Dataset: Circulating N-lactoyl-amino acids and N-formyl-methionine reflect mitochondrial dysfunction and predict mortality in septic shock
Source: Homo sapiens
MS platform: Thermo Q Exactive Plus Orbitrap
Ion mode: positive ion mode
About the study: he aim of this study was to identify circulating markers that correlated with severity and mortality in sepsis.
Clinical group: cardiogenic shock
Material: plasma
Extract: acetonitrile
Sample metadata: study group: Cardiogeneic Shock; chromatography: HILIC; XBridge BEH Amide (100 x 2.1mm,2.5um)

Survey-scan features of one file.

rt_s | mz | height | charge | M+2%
275 | 195.113 | 9.0e4 | - | -
275 | 134.031 | 8.4e4 | - | -
275 | 216.032 | 8.0e4 | - | -
275 | 157.097 | 7.7e4 | - | -
275 | 72.044 | 7.7e4 | - | -
275 | 199.108 | 7.1e4 | - | -
275 | 183.076 | 6.3e4 | - | -
275 | 255.074 | 6.3e4 | - | -
275 | 110.071 | 6.1e4 | - | -
275 | 105.000 | 6.0e4 | - | -
276 | 350.121 | 2.9e5 | - | -
276 | 356.140 | 1.4e5 | - | -
276 | 578.316 | 1.4e5 | - | -
276 | 280.174 | 1.4e5 | - | -
276 | 153.022 | 1.2e5 | - | -
276 | 133.982 | 1.1e5 | - | -
276 | 148.114 | 9.0e4 | - | -
276 | 190.008 | 8.5e4 | - | -
276 | 251.981 | 7.5e4 | - | -
276 | 507.147 | 6.1e4 | - | -
277 | 196.985 | 4.5e5 | - | -
277 | 367.149 | 7.2e4 | - | -
278 | 118.128 | 4.1e5 | - | -
278 | 144.158 | 3.5e5 | - | -
278 | 144.091 | 2.9e5 | - | -
278 | 301.212 | 1.4e5 | - | -
278 | 246.133 | 1.3e5 | - | -
279 | 86.096 | 1.0e6 | - | -
279 | 156.042 | 9.3e5 | - | -
279 | 328.139 | 4.0e5 | 1 | -
279 | 767.349 | 3.2e5 | 1 | 21
279 | 273.121 | 2.5e5 | - | -
279 | 260.149 | 2.0e5 | - | -
279 | 128.953 | 1.9e5 | - | -
279 | 334.159 | 1.8e5 | - | -
279 | 299.136 | 1.7e5 | - | -
279 | 262.178 | 1.6e5 | - | -
279 | 275.196 | 1.4e5 | - | -
279 | 82.945 | 1.3e5 | - | -
279 | 502.191 | 1.1e5 | - | -
279 | 158.040 | 9.2e4 | - | -
279 | 248.198 | 6.6e4 | - | -
281 | 145.099 | 1.1e6 | - | -
281 | 119.083 | 9.9e5 | 1 | -
281 | 182.058 | 3.9e5 | - | -
281 | 343.222 | 2.9e5 | - | -
281 | 102.055 | 2.1e5 | - | -
281 | 212.091 | 2.0e5 | - | -
281 | 317.207 | 1.9e5 | - | -
281 | 320.229 | 1.4e5 | - | -
281 | 189.069 | 1.3e5 | - | -
281 | 391.284 | 1.2e5 | - | -
281 | 97.040 | 1.2e5 | - | -
281 | 351.124 | 7.0e4 | - | -
282 | 98.096 | 2.9e5 | - | -
282 | 136.062 | 8.1e4 | - | -
282 | 141.041 | 7.3e4 | - | -
283 | 149.023 | 2.3e5 | - | -
283 | 514.204 | 1.7e5 | - | -
283 | 144.125 | 1.5e5 | - | -
283 | 490.990 | 1.2e5 | - | -
283 | 229.191 | 1.1e5 | - | -
283 | 118.102 | 9.9e4 | - | -
284 | 98.096 | 9.7e5 | 1 | -
284 | 178.086 | 9.0e5 | 1 | -
284 | 609.327 | 7.5e5 | 1 | 11
284 | 177.134 | 6.2e5 | - | -
284 | 433.031 | 4.7e5 | - | -
284 | 203.150 | 4.5e5 | - | -
284 | 88.076 | 4.4e5 | - | -
284 | 631.309 | 2.8e5 | 1 | -
284 | 313.143 | 1.7e5 | - | -
284 | 148.114 | 1.5e5 | - | -
284 | 616.070 | 1.4e5 | - | -
284 | 274.165 | 1.4e5 | - | -
284 | 104.122 | 1.3e5 | - | -
284 | 449.004 | 1.3e5 | - | -
284 | 104.118 | 1.1e5 | - | -
284 | 843.071 | 8.6e4 | - | -
285 | 175.108 | 9.1e5 | 1 | -
285 | 244.079 | 8.3e5 | 1 | -
285 | 91.054 | 8.3e5 | 1 | -
285 | 228.010 | 6.9e5 | - | -
285 | 94.065 | 4.9e5 | - | -
285 | 427.023 | 4.4e5 | 1 | -
285 | 182.071 | 3.6e5 | - | -
285 | 799.109 | 2.8e5 | 1 | -
285 | 648.334 | 2.4e5 | - | -
285 | 643.379 | 2.3e5 | - | -
285 | 171.149 | 2.3e5 | - | -
285 | 277.212 | 2.3e5 | - | -
285 | 594.161 | 2.1e5 | 1 | -
285 | 251.196 | 1.3e5 | - | -
285 | 185.004 | 1.2e5 | - | -
285 | 354.157 | 9.5e4 | - | -
285 | 293.056 | 8.5e4 | - | -
285 | 172.083 | 8.0e4 | - | -
285 | 643.331 | 7.7e4 | - | -
285 | 184.046 | 6.8e4 | - | -
287 | 226.045 | 3.7e5 | - | -
